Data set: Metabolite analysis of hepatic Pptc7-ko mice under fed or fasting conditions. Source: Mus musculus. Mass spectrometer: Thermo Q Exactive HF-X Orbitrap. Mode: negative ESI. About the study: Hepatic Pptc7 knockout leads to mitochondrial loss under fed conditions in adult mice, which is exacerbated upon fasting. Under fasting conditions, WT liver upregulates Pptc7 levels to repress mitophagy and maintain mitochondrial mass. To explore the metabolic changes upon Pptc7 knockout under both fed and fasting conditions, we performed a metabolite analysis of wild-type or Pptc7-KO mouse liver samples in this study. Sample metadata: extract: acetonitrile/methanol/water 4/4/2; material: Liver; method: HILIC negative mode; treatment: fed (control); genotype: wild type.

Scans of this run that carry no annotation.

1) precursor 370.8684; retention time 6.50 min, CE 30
274.881 1
292.892 2
352.858 14
370.869 100

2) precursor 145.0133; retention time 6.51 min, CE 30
71.013 40
83.013 26
87.008 43
94.982 19
115.002 68
127.003 35
145.013 100

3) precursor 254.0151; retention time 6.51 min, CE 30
61.987 100

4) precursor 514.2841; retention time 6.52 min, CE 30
514.284 100

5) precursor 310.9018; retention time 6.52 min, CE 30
274.881 100
292.892 56

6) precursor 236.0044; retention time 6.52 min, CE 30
59.013 4
61.987 100
142.998 6
217.909 2

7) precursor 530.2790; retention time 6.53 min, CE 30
70.006 2
135.114 2
276.347 3
340.386 3
407.005 3
431.060 2
515.666 3
530.279 100

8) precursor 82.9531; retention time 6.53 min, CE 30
55.018 1
66.958 4
82.953 100

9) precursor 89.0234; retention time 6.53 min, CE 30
62.003 1
71.013 2
87.008 2
89.023 100

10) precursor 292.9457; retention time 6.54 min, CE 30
232.924 21
274.881 100

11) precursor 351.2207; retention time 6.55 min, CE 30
61.987 2
96.959 2
176.928 6
194.939 4
255.233 100
269.212 5
269.249 6
274.880 3
292.892 3
332.844 5
351.216 16

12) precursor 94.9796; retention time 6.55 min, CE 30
76.969 100
79.956 6
94.980 65

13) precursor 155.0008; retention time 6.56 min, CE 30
59.013 100

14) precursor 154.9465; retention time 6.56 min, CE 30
59.013 100
154.947 29

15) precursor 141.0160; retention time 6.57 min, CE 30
52.660 5
57.667 5
59.013 100
65.036 4
76.287 4
126.568 4
134.522 5
141.020 39

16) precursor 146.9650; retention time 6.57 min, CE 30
57.975 4
61.987 100
121.989 2

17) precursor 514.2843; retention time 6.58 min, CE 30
514.284 100

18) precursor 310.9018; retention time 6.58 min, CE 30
274.881 100
292.891 57

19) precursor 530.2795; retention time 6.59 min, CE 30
119.143 3
121.115 3
138.918 3
191.007 2
230.985 4
295.773 3
321.357 3
394.101 2
418.909 2
442.198 3
530.279 100

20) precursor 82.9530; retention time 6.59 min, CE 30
55.018 1
66.958 4
82.953 100

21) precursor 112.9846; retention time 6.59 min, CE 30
68.995 100
112.984 7

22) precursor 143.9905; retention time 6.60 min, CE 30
50.956 5
61.987 100
72.016 7
74.024 38
84.109 6

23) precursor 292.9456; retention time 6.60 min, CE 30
232.924 19
274.881 100

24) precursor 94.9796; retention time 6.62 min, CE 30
76.969 100
79.956 6
94.980 65

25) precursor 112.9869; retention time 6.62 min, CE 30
68.995 100
112.984 8

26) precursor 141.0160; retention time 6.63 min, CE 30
59.013 100
68.007 4
100.059 4
132.955 4
141.020 42

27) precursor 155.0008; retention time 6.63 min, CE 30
59.013 100
136.936 2

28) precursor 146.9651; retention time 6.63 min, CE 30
57.974 4
61.987 100
134.985 2
146.965 3

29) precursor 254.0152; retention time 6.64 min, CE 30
61.987 100

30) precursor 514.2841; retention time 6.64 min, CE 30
514.284 100

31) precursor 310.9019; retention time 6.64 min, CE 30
232.924 2
274.881 100
292.891 55

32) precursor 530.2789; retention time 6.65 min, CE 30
196.251 4
230.986 5
514.091 4
524.506 4
530.279 100

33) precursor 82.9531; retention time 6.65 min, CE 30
55.018 1
66.958 4
82.953 100

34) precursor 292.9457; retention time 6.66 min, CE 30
232.924 20
274.881 100

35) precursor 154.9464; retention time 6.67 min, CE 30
59.013 100
136.936 2
154.946 31

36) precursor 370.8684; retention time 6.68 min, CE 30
274.881 1
292.891 2
352.858 15
370.869 100

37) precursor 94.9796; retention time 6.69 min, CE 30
76.969 100
79.956 6
94.980 62

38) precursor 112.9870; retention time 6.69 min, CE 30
68.995 100
112.984 8

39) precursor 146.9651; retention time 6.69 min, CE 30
57.975 4
61.956 3
61.987 100
99.088 2
146.965 4

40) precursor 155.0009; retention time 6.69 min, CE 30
58.983 2
59.013 100
136.936 3
